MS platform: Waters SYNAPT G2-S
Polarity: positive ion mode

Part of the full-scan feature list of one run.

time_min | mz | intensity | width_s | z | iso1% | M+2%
1.72 | 596.841 | 1.8e3 | 12 | - | - | -
1.72 | 355.215 | 1.7e3 | 9 | - | - | -
1.76 | 500.838 | 2.4e3 | 37 | - | - | -
1.76 | 458.852 | 1.9e3 | 14 | - | - | -
1.78 | 203.143 | 1.5e3 | 8 | - | - | -
1.79 | 578.790 | 2.3e3 | 25 | - | - | -
1.79 | 299.161 | 1.5e3 | 11 | - | - | -
1.81 | 311.256 | 1.6e3 | 31 | - | - | -
1.81 | 406.850 | 1.5e3 | 14 | - | - | -
1.81 | 183.028 | 1.5e3 | 9 | - | - | -
1.83 | 361.235 | 1.9e3 | 27 | - | - | -
1.83 | 508.807 | 1.9e3 | 11 | - | - | -
1.84 | 318.903 | 2.1e3 | 20 | - | - | -
1.91 | 538.812 | 2.4e3 | 20 | - | - | -
1.91 | 401.166 | 2.4e3 | 29 | - | - | -
1.91 | 277.178 | 1.7e3 | 15 | - | - | -
